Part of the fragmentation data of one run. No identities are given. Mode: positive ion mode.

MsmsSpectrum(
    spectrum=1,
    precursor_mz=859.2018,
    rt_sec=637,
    moz=np.array([857.491, 443.304, 442.299, 441.297, 430.918, 315.156, 226.953]),
    abundance=np.array([2, 7, 24, 100, 2, 3, 7])
)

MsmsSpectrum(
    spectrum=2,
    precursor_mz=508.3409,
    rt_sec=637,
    moz=np.array([506.552, 506.469, 506.343, 506.236, 505.824, 505.545, 499.346, 492.706, 472.106, 466.561, 462.332, 451.781, 444.106, 442.298, 441.297, 438.236, 437.240, 433.244, 425.179, 415.265, 414.795, 309.056, 287.151, 284.289, 277.185, 269.160, 268.295, 257.262, 256.298, 253.104, 226.946, 200.142, 162.944, 158.963, 116.113, 112.051]),
    abundance=np.array([28, 9, 12, 9, 11, 28, 12, 13, 9, 12, 10, 11, 10, 47, 100, 25, 16, 9, 9, 9, 10, 9, 9, 14, 11, 12, 9, 11, 11, 11, 17, 9, 14, 10, 10, 12])
)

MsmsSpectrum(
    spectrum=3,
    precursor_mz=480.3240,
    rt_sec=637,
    moz=np.array([478.784, 478.365, 478.331, 471.306, 443.308, 442.300, 441.297, 439.296, 439.150, 434.276, 432.747, 425.146, 413.337, 413.274, 397.847, 349.852, 339.734, 337.149, 304.763, 297.155, 282.318, 277.918, 270.313, 258.280, 256.299, 255.777, 255.287, 254.294, 253.170, 247.168, 244.301, 242.289, 237.042, 228.270, 210.940, 148.010]),
    abundance=np.array([8, 5, 6, 6, 3, 40, 100, 5, 5, 6, 6, 5, 6, 6, 7, 6, 5, 6, 3, 5, 6, 5, 8, 8, 8, 6, 5, 6, 5, 5, 7, 5, 6, 8, 7, 7])
)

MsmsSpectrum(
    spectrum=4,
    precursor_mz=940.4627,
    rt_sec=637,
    moz=np.array([938.799, 804.836, 802.800, 801.185, 787.533, 745.778, 673.885, 647.865, 605.910, 566.888, 559.388, 545.347, 537.904, 526.393, 525.348, 524.601, 524.533, 523.598, 522.595, 521.574, 509.276, 499.888, 498.902, 431.909, 430.913, 378.908, 338.968, 324.892, 298.037, 287.130, 265.965, 242.924, 226.950, 189.060, 176.068, 158.967]),
    abundance=np.array([6, 6, 6, 6, 7, 7, 6, 6, 6, 7, 8, 7, 6, 7, 8, 17, 8, 47, 100, 8, 7, 6, 6, 7, 6, 8, 6, 11, 6, 6, 10, 7, 22, 8, 6, 16])
)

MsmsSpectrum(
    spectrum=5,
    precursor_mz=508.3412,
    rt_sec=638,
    moz=np.array([506.549, 506.349, 505.539, 505.385, 505.331, 504.396, 488.240, 476.300, 451.788, 444.328, 443.295, 442.301, 441.294, 383.154, 381.193, 372.170, 371.162, 355.217, 335.233, 318.792, 306.897, 284.296, 270.984, 270.306, 265.962, 256.262, 255.293, 226.955, 217.109, 210.154, 158.963, 133.085]),
    abundance=np.array([30, 21, 48, 12, 18, 12, 12, 13, 15, 11, 35, 21, 100, 11, 21, 11, 11, 10, 15, 11, 12, 19, 11, 13, 10, 13, 14, 20, 13, 13, 11, 12])
)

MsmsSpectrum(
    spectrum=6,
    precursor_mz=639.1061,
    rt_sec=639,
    moz=np.array([637.530, 636.588, 607.900, 606.399, 592.304, 575.375, 571.324, 551.330, 507.153, 504.839, 442.300, 441.283, 439.166, 432.939, 431.914, 430.929, 407.310, 395.892, 365.311, 364.759, 364.068, 362.931, 336.831, 300.964, 298.284, 283.260, 274.989, 261.132, 255.233, 246.120, 244.126, 240.008, 226.955, 159.970, 158.973, 129.985]),
    abundance=np.array([100, 34, 42, 33, 35, 49, 32, 32, 35, 39, 35, 36, 39, 33, 40, 59, 39, 32, 39, 39, 35, 41, 34, 32, 36, 86, 33, 42, 66, 35, 36, 46, 81, 37, 39, 35])
)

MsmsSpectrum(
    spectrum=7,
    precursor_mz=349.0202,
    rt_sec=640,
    moz=np.array([347.218, 347.165, 347.120, 216.928, 183.066, 127.084]),
    abundance=np.array([33, 100, 36, 45, 42, 42])
)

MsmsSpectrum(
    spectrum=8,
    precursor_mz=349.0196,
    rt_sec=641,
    moz=np.array([347.126, 346.307, 274.914, 218.174, 212.209, 145.960, 145.011, 110.097]),
    abundance=np.array([70, 63, 78, 63, 100, 56, 72, 93])
)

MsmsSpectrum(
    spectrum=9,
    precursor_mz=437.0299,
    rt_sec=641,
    moz=np.array([435.234, 434.336, 434.289, 371.166, 366.081, 355.751, 354.971, 344.132, 320.864, 315.153, 310.959, 298.134, 270.317, 252.876, 220.100, 216.922, 185.891, 184.889, 171.006]),
    abundance=np.array([63, 70, 60, 66, 54, 100, 88, 67, 67, 57, 61, 61, 57, 63, 79, 73, 55, 52, 64])
)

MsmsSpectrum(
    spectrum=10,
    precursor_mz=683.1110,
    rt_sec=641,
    moz=np.array([681.429, 681.321, 680.475, 679.482, 619.413, 612.336, 554.135, 551.312, 533.341, 502.813, 481.869, 446.884, 387.319, 367.842, 366.900, 362.915, 311.296, 305.157, 297.268, 268.968, 266.142, 265.960, 265.107, 263.085, 261.120, 255.233, 253.117, 240.904, 233.082, 226.957, 225.201, 206.155, 175.966, 150.129, 144.997, 129.988]),
    abundance=np.array([100, 48, 85, 48, 48, 50, 57, 56, 50, 50, 49, 49, 49, 63, 48, 45, 49, 48, 54, 55, 64, 67, 55, 56, 57, 48, 67, 51, 48, 62, 54, 62, 52, 55, 50, 51])
)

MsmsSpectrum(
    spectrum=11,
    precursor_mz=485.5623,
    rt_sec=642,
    moz=np.array([483.534, 483.353, 483.266, 482.887, 482.528, 482.261, 452.314, 449.249, 444.318, 444.212, 443.298, 442.737, 442.354, 442.299, 441.294, 421.225, 403.285, 383.112, 382.964, 362.931, 319.139, 301.048, 276.163, 274.199, 258.279, 243.291, 226.953, 197.980, 181.125, 175.077, 173.082, 129.983]),
    abundance=np.array([31, 7, 19, 7, 40, 19, 6, 7, 10, 8, 13, 10, 8, 57, 100, 8, 7, 7, 8, 7, 8, 7, 7, 8, 8, 7, 7, 7, 10, 7, 10, 8])
)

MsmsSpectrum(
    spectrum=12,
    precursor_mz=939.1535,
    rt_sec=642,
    moz=np.array([913.260, 838.723, 772.538, 770.854, 634.884, 551.379, 543.876, 533.079, 524.608, 523.599, 522.596, 514.469, 504.412, 501.087, 495.060, 469.923, 442.302, 441.299, 430.940, 430.905, 416.208, 416.170, 415.178, 392.057, 378.065, 362.928, 336.920, 301.179, 270.969, 226.953, 219.175, 217.098, 191.121, 158.967, 150.129, 133.991]),
    abundance=np.array([5, 4, 4, 5, 6, 4, 4, 4, 10, 40, 100, 4, 6, 4, 4, 4, 6, 7, 4, 7, 4, 4, 5, 5, 5, 15, 4, 4, 4, 25, 4, 4, 4, 7, 4, 4])
)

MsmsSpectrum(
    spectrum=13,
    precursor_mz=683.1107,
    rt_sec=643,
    moz=np.array([681.429, 680.587, 680.421, 680.179, 679.577, 679.470, 668.514, 663.448, 629.529, 623.869, 615.359, 607.392, 532.937, 497.312, 480.232, 471.260, 451.367, 441.302, 395.244, 327.946, 314.860, 276.071, 272.969, 261.108, 256.960, 251.095, 234.150, 233.083, 226.956, 226.838, 205.083, 186.902, 165.012, 158.963, 90.979]),
    abundance=np.array([60, 100, 62, 29, 50, 26, 34, 26, 36, 37, 34, 30, 30, 34, 28, 41, 30, 35, 31, 38, 46, 31, 27, 35, 37, 34, 34, 34, 30, 39, 36, 31, 30, 39, 42])
)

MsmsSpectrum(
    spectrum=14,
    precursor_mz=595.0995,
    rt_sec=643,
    moz=np.array([593.399, 593.338, 592.635, 592.393, 591.373, 572.395, 552.632, 529.025, 526.286, 525.337, 525.286, 524.831, 513.233, 480.263, 458.264, 443.022, 441.306, 430.922, 419.744, 388.848, 367.140, 346.796, 313.336, 294.939, 270.979, 265.954, 226.949, 213.082, 200.954, 197.972, 184.887, 174.081, 158.965, 144.083, 136.949, 90.983]),
    abundance=np.array([100, 22, 22, 32, 51, 29, 23, 23, 30, 25, 71, 24, 21, 22, 23, 23, 23, 28, 25, 39, 21, 22, 22, 23, 23, 22, 41, 59, 24, 21, 27, 24, 41, 35, 27, 25])
)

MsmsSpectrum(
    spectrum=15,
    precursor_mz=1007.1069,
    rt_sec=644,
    moz=np.array([969.147, 944.119, 942.602, 941.603, 940.877, 940.825, 940.596, 939.753, 939.596, 939.500, 937.520, 936.947, 924.942, 866.829, 723.064, 702.455, 639.424, 631.387, 630.739, 630.329, 597.165, 593.392, 591.508, 589.395, 587.492, 586.518, 548.938, 495.849, 459.254, 458.269, 430.904, 414.302, 265.957, 226.953, 158.972]),
    abundance=np.array([2, 2, 8, 20, 3, 2, 46, 3, 100, 2, 3, 2, 3, 3, 2, 2, 3, 3, 2, 2, 3, 2, 2, 2, 4, 2, 2, 2, 2, 2, 2, 3, 2, 7, 2])
)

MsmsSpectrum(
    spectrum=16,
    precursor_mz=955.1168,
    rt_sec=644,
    moz=np.array([953.599, 951.656, 951.447, 931.284, 896.368, 815.282, 771.350, 750.904, 690.286, 686.469, 667.805, 651.845, 620.861, 566.895, 536.607, 533.599, 522.588, 517.476, 503.237, 468.792, 443.299, 436.940, 420.311, 378.178, 362.929, 348.897, 346.789, 320.215, 291.131, 290.911, 279.175, 268.961, 266.958, 265.967, 226.949, 217.105]),
    abundance=np.array([46, 45, 45, 54, 52, 45, 48, 50, 44, 45, 44, 59, 51, 54, 70, 48, 100, 54, 50, 43, 45, 45, 45, 61, 43, 51, 67, 56, 44, 48, 48, 43, 44, 56, 96, 50])
)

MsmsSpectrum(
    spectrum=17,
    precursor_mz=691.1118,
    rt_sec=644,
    moz=np.array([689.485, 689.430, 688.477, 687.951, 632.420, 631.479, 631.414, 521.263, 520.288, 519.301, 515.337, 494.591, 478.277, 473.116, 447.937, 413.278, 407.167, 403.209, 390.255, 368.205, 364.195, 325.164, 319.144, 318.182, 269.103, 252.096, 251.089, 233.082, 225.220, 217.991, 205.082, 187.075, 177.098, 161.058, 139.079, 122.097]),
    abundance=np.array([28, 15, 100, 16, 75, 18, 43, 15, 40, 33, 16, 23, 19, 15, 18, 16, 22, 14, 15, 18, 16, 23, 15, 17, 50, 37, 68, 17, 15, 19, 57, 28, 17, 15, 19, 17])
)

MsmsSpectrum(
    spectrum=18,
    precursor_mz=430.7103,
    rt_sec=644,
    moz=np.array([429.199, 429.169, 428.375, 428.328, 428.290, 416.248, 411.350, 391.247, 390.200, 371.259, 371.228, 362.925, 320.294, 311.289, 226.953, 216.185, 181.117, 179.122, 158.964, 149.024]),
    abundance=np.array([7, 8, 7, 7, 8, 8, 7, 8, 7, 9, 8, 8, 7, 10, 100, 7, 7, 11, 16, 9])
)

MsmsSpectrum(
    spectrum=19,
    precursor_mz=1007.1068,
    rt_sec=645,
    moz=np.array([975.888, 969.074, 942.610, 941.596, 940.815, 940.600, 939.595, 937.284, 892.251, 869.968, 838.841, 790.847, 758.346, 705.809, 636.381, 635.790, 556.836, 499.121, 498.899, 496.550, 467.549, 457.359, 441.303, 430.914, 392.891, 362.923, 306.903, 299.869, 265.957, 257.110, 255.161, 243.943, 226.953, 161.020, 158.969, 127.841]),
    abundance=np.array([4, 5, 9, 32, 5, 63, 100, 4, 5, 6, 5, 6, 6, 5, 4, 5, 5, 5, 7, 5, 5, 5, 5, 7, 4, 6, 4, 5, 4, 5, 5, 7, 25, 5, 5, 5])
)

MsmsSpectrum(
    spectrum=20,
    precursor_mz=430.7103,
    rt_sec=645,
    moz=np.array([429.204, 428.371, 428.275, 428.225, 416.254, 416.039, 413.307, 387.285, 365.187, 365.100, 364.150, 346.226, 333.172, 320.861, 294.951, 294.002, 240.972, 227.957, 226.952, 199.173, 183.981, 177.116, 176.154, 158.964, 149.024, 147.116, 90.976]),
    abundance=np.array([6, 5, 4, 7, 6, 6, 8, 6, 7, 7, 6, 6, 7, 7, 6, 6, 8, 4, 100, 7, 8, 6, 6, 15, 16, 5, 7])
)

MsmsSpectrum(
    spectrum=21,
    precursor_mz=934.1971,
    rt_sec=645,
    moz=np.array([932.564, 931.567, 930.643, 805.484, 758.888, 749.424, 731.452, 693.349, 664.847, 661.409, 637.306, 583.359, 566.893, 563.225, 543.020, 528.303, 527.301, 522.588, 520.383, 498.923, 490.934, 472.237, 471.248, 444.301, 442.305, 441.295, 430.914, 415.176, 358.174, 320.860, 311.294, 272.985, 240.972, 226.952, 219.178, 200.983]),
    abundance=np.array([21, 25, 20, 26, 19, 27, 20, 29, 20, 27, 19, 35, 21, 28, 19, 19, 71, 30, 20, 27, 22, 29, 32, 20, 35, 39, 27, 37, 23, 23, 31, 19, 20, 100, 28, 20])
)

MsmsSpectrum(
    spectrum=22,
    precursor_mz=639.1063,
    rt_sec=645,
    moz=np.array([637.544, 637.442, 637.365, 636.883, 636.526, 635.994, 635.444, 631.420, 591.296, 578.833, 570.414, 570.313, 552.283, 506.350, 493.363, 442.876, 438.948, 399.208, 365.305, 311.150, 284.820, 283.270, 272.190, 243.947, 243.170, 227.957, 226.951, 223.209, 216.935, 214.162, 199.167, 191.122, 158.965, 153.144, 132.994, 126.066]),
    abundance=np.array([43, 53, 100, 42, 39, 42, 58, 46, 42, 39, 47, 40, 49, 54, 50, 44, 40, 45, 48, 45, 48, 84, 59, 41, 56, 38, 70, 49, 43, 58, 48, 59, 57, 37, 50, 40])
)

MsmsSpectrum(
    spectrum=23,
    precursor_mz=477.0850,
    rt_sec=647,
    moz=np.array([475.465, 475.409, 475.354, 475.291, 475.096, 474.810, 474.350, 474.246, 474.086, 441.307, 441.269, 440.956, 435.294, 433.304, 431.321, 407.975, 394.371, 389.847, 347.230, 340.947, 337.158, 314.077, 301.128, 270.982, 265.108, 256.300, 205.129, 200.954, 188.104, 158.961, 135.011, 122.102]),
    abundance=np.array([66, 55, 40, 100, 34, 49, 95, 51, 60, 51, 57, 60, 66, 47, 47, 68, 48, 52, 42, 45, 58, 73, 62, 55, 53, 45, 53, 52, 71, 75, 70, 57])
)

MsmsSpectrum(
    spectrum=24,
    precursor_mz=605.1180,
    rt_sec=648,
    moz=np.array([603.449, 570.393, 567.412, 549.325, 546.373, 494.286, 493.276, 474.311, 473.337, 473.120, 472.904, 469.924, 469.301, 439.248, 435.132, 433.258, 430.909, 401.943, 393.265, 382.144, 371.160, 363.142, 343.034, 330.232, 327.151, 268.955, 265.961, 260.135, 226.951, 225.109, 225.074, 222.962, 189.058, 187.090, 185.046, 150.128]),
    abundance=np.array([53, 70, 43, 44, 43, 72, 100, 47, 38, 43, 70, 50, 42, 47, 45, 67, 43, 44, 47, 46, 50, 44, 53, 48, 52, 47, 46, 43, 96, 43, 83, 48, 40, 46, 50, 56])
)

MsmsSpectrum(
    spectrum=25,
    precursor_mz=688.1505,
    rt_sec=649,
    moz=np.array([686.452, 685.431, 684.943, 684.433, 631.411, 584.876, 580.337, 578.363, 577.370, 563.286, 519.287, 470.017, 459.261, 437.292, 416.883, 362.922, 325.162, 317.905, 311.936, 308.148, 271.076, 269.102, 252.098, 251.093, 233.081, 226.954, 206.099, 205.087, 196.935, 188.080, 187.073, 171.108, 163.073, 161.098, 145.964, 61.934]),
    abundance=np.array([39, 39, 20, 24, 41, 16, 16, 21, 34, 17, 25, 18, 21, 18, 16, 27, 47, 15, 20, 22, 46, 58, 16, 100, 52, 25, 19, 27, 25, 15, 30, 19, 15, 26, 18, 16])
)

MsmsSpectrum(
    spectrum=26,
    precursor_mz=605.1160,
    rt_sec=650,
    moz=np.array([603.412, 602.485, 601.473, 549.346, 495.273, 494.293, 493.276, 489.323, 441.283, 433.260, 430.908, 416.255, 401.935, 381.150, 339.340, 336.916, 334.842, 331.196, 322.143, 283.311, 265.958, 243.945, 226.954, 225.079, 207.072, 181.126, 179.075, 178.995, 175.949, 173.072, 151.076, 150.154, 150.128, 132.971, 129.986, 122.095]),
    abundance=np.array([29, 33, 26, 21, 22, 51, 100, 21, 23, 24, 30, 24, 23, 36, 22, 21, 27, 21, 22, 21, 47, 23, 50, 46, 25, 29, 24, 23, 28, 30, 48, 21, 24, 31, 22, 21])
)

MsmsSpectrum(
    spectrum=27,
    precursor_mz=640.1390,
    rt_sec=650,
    moz=np.array([638.395, 638.354, 638.085, 637.963, 637.920, 612.935, 607.321, 603.751, 595.544, 594.961, 583.887, 569.318, 564.606, 485.899, 459.951, 430.919, 404.919, 371.163, 368.287, 311.329, 311.284, 284.270, 283.259, 260.903, 226.954, 215.122, 175.948, 158.961, 76.960]),
    abundance=np.array([61, 43, 46, 52, 70, 59, 42, 42, 42, 52, 43, 99, 47, 46, 45, 63, 48, 46, 48, 49, 43, 47, 58, 42, 100, 55, 49, 71, 63])
)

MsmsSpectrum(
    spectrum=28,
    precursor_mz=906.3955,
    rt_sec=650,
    moz=np.array([904.576, 903.562, 847.623, 847.566, 846.587, 809.420, 771.867, 702.871, 634.882, 631.854, 618.797, 566.885, 498.916, 496.281, 494.562, 484.343, 470.795, 441.299, 437.191, 431.916, 430.915, 412.236, 388.858, 362.931, 362.735, 347.899, 333.133, 320.901, 294.945, 285.109, 245.106, 227.953, 226.952, 158.967, 133.083, 129.988]),
    abundance=np.array([13, 29, 20, 9, 18, 9, 11, 10, 22, 11, 10, 13, 9, 10, 54, 9, 10, 9, 9, 13, 25, 10, 9, 17, 11, 11, 9, 10, 11, 9, 9, 16, 100, 9, 10, 9])
)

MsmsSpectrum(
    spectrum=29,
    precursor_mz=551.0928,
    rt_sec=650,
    moz=np.array([549.486, 549.339, 549.284, 548.847, 543.406, 540.843, 527.335, 503.244, 483.410, 482.514, 482.257, 467.188, 442.216, 441.325, 425.219, 400.920, 370.762, 347.153, 337.141, 306.130, 298.356, 282.320, 269.299, 265.966, 259.122, 254.136, 228.133, 226.950, 226.249, 225.122, 216.924, 184.108, 162.908, 142.060, 136.115, 130.161]),
    abundance=np.array([68, 93, 66, 68, 75, 68, 76, 64, 100, 75, 95, 80, 78, 98, 71, 78, 88, 64, 63, 69, 73, 88, 69, 75, 63, 78, 81, 76, 73, 69, 73, 63, 66, 76, 86, 90])
)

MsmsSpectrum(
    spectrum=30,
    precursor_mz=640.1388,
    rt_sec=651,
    moz=np.array([638.518, 637.949, 637.310, 617.912, 575.359, 566.907, 503.253, 500.930, 498.900, 488.887, 469.954, 449.212, 436.946, 404.923, 395.325, 381.302, 365.101, 364.926, 362.931, 336.928, 311.327, 298.930, 283.259, 255.232, 242.926, 232.974, 226.951, 194.127, 184.903, 179.123, 161.091, 158.968, 137.122, 129.993, 128.958, 122.095]),
    abundance=np.array([38, 35, 46, 36, 37, 37, 43, 51, 36, 45, 36, 38, 36, 48, 41, 37, 47, 36, 56, 39, 48, 36, 60, 40, 34, 36, 100, 36, 54, 46, 52, 74, 43, 48, 43, 34])
)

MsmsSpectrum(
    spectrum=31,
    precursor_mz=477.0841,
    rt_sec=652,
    moz=np.array([475.488, 475.358, 475.240, 475.084, 474.351, 474.111, 459.283, 441.267, 439.274, 433.330, 405.220, 371.245, 371.157, 330.776, 320.142, 317.094, 311.892, 311.291, 305.159, 282.334, 270.977, 251.115, 209.047, 184.890, 177.128, 174.108, 153.129, 135.008, 133.093, 131.073]),
    abundance=np.array([79, 47, 47, 58, 88, 100, 30, 55, 74, 62, 47, 49, 45, 44, 56, 46, 44, 49, 68, 45, 49, 59, 54, 46, 50, 59, 69, 66, 54, 94])
)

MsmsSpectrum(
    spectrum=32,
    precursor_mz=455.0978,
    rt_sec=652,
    moz=np.array([453.523, 453.438, 453.275, 453.220, 453.164, 452.525, 452.231, 450.480, 440.387, 436.492, 419.752, 413.279, 391.282, 386.285, 371.158, 335.322, 333.288, 304.963, 288.164, 287.037, 275.113, 254.283, 252.877, 242.281, 226.950, 226.253, 224.826, 223.072, 222.086, 195.065, 184.890, 175.019, 151.070, 140.114, 136.112]),
    abundance=np.array([62, 59, 43, 39, 33, 27, 87, 40, 41, 48, 42, 46, 38, 31, 27, 49, 36, 60, 38, 60, 53, 83, 52, 59, 57, 86, 39, 40, 39, 50, 100, 93, 49, 49, 42])
)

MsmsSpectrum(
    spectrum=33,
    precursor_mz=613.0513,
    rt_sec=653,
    moz=np.array([611.435, 611.358, 611.264, 610.641, 610.516, 610.428, 610.369, 609.680, 609.646, 576.398, 570.583, 542.444, 539.588, 525.283, 500.807, 481.215, 469.926, 456.847, 453.298, 447.280, 442.298, 439.273, 396.282, 379.922, 365.107, 364.385, 339.006, 320.855, 311.934, 301.207, 270.973, 255.221, 253.967, 226.951, 135.003, 127.149]),
    abundance=np.array([51, 51, 64, 57, 43, 47, 54, 52, 55, 53, 45, 55, 51, 59, 45, 43, 45, 64, 43, 52, 43, 42, 59, 60, 49, 54, 47, 49, 57, 43, 57, 49, 46, 100, 55, 54])
)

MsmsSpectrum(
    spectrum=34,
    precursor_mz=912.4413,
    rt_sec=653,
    moz=np.array([909.726, 909.652, 885.260, 883.905, 849.601, 846.589, 779.799, 777.809, 718.671, 699.089, 670.348, 568.312, 526.328, 525.616, 524.572, 495.568, 494.567, 493.552, 488.859, 482.517, 481.541, 455.302, 451.296, 402.950, 399.211, 392.941, 362.926, 300.983, 296.861, 265.964, 244.933, 226.953, 215.851, 185.111, 158.963, 135.002]),
    abundance=np.array([9, 14, 8, 7, 7, 16, 8, 8, 7, 8, 7, 13, 7, 8, 7, 42, 100, 7, 8, 7, 8, 7, 8, 8, 7, 8, 15, 7, 7, 7, 7, 20, 8, 8, 8, 8])
)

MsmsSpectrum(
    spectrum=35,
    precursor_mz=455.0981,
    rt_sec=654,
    moz=np.array([453.278, 453.230, 452.520, 452.375, 452.315, 452.214, 449.800, 437.498, 436.479, 419.752, 414.959, 414.270, 413.262, 407.127, 404.217, 388.854, 386.240, 383.136, 353.361, 330.171, 329.130, 321.870, 320.868, 319.240, 317.958, 315.146, 309.270, 296.151, 254.290, 243.049, 175.019, 147.116, 121.099]),
    abundance=np.array([36, 40, 37, 60, 62, 28, 41, 51, 47, 51, 40, 44, 50, 54, 46, 54, 44, 44, 44, 61, 46, 47, 40, 44, 43, 38, 48, 53, 100, 37, 47, 54, 46])
)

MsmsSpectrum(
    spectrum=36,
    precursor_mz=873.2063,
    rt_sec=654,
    moz=np.array([871.626, 827.677, 673.877, 622.524, 605.907, 566.893, 507.129, 498.894, 465.248, 457.318, 457.265, 456.318, 455.312, 454.491, 442.300, 441.377, 441.296, 439.507, 438.504, 430.925, 401.942, 390.192, 362.930, 336.928, 330.182, 315.156, 277.111, 265.963, 243.933, 232.900, 226.952, 192.914, 177.095, 158.963, 135.005, 125.109]),
    abundance=np.array([7, 8, 7, 6, 11, 8, 7, 7, 7, 9, 7, 18, 99, 9, 42, 6, 100, 18, 40, 13, 10, 7, 7, 7, 14, 7, 6, 16, 9, 6, 24, 9, 7, 11, 6, 6])
)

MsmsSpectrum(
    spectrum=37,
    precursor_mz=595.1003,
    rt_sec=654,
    moz=np.array([593.412, 593.367, 593.276, 591.385, 551.473, 547.280, 530.546, 525.285, 523.433, 492.566, 488.318, 456.318, 455.302, 449.256, 443.001, 427.264, 388.851, 363.933, 341.348, 297.333, 283.317, 264.127, 252.875, 226.952, 217.157, 200.097, 191.110, 185.886, 184.887, 184.070, 176.045, 173.077, 169.089, 163.153, 138.102, 129.986]),
    abundance=np.array([39, 31, 32, 32, 31, 33, 33, 69, 34, 33, 33, 60, 31, 34, 34, 35, 45, 34, 35, 33, 34, 34, 96, 64, 30, 41, 39, 33, 40, 54, 36, 100, 38, 39, 36, 39])
)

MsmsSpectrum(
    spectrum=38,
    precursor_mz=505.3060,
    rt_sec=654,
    moz=np.array([503.761, 503.329, 503.278, 502.392, 463.254, 462.342, 461.210, 457.413, 442.147, 441.300, 439.160, 438.238, 437.234, 411.278, 393.213, 388.842, 360.127, 353.234, 350.978, 335.184, 334.226, 320.871, 284.292, 279.151, 275.043, 265.143, 254.285, 232.976, 232.906, 221.141, 200.105, 184.891, 182.889, 171.066, 116.997]),
    abundance=np.array([37, 37, 63, 53, 28, 27, 33, 29, 26, 100, 34, 29, 98, 27, 29, 46, 29, 27, 37, 27, 43, 33, 27, 29, 27, 33, 32, 27, 30, 27, 27, 44, 25, 34, 27])
)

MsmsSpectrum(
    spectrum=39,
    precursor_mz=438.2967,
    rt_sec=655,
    moz=np.array([436.484, 436.288, 435.284, 406.218, 394.154, 373.169, 371.159, 363.903, 357.139, 324.827, 321.999, 315.162, 300.971, 287.145, 265.964, 255.059, 243.283, 242.287, 232.986, 214.257, 191.179, 165.086, 157.120, 93.028]),
    abundance=np.array([39, 46, 64, 64, 38, 39, 89, 38, 46, 42, 49, 67, 52, 48, 45, 43, 54, 100, 78, 81, 38, 41, 41, 49])
)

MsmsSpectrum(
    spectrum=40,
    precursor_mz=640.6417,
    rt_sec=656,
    moz=np.array([637.923, 637.410, 637.360, 616.047, 596.617, 571.316, 569.308, 560.592, 553.289, 532.281, 530.254, 515.288, 505.410, 492.576, 456.278, 455.322, 439.282, 437.881, 425.128, 412.280, 388.881, 383.246, 371.152, 364.902, 351.150, 333.954, 327.937, 301.854, 301.229, 300.970, 295.112, 283.265, 243.938, 226.952, 210.996, 177.125]),
    abundance=np.array([28, 34, 39, 31, 32, 35, 100, 36, 29, 43, 30, 29, 31, 36, 31, 35, 35, 28, 45, 35, 29, 38, 37, 46, 31, 35, 31, 31, 41, 36, 31, 90, 36, 85, 29, 30])
)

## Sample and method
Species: Cyanobacteria
Acquired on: maXis
Preparation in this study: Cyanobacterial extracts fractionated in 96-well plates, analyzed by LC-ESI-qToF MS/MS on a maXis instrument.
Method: LC-ESI-qToF MS/MS, maXis
Title: Cyanobacteria
Repository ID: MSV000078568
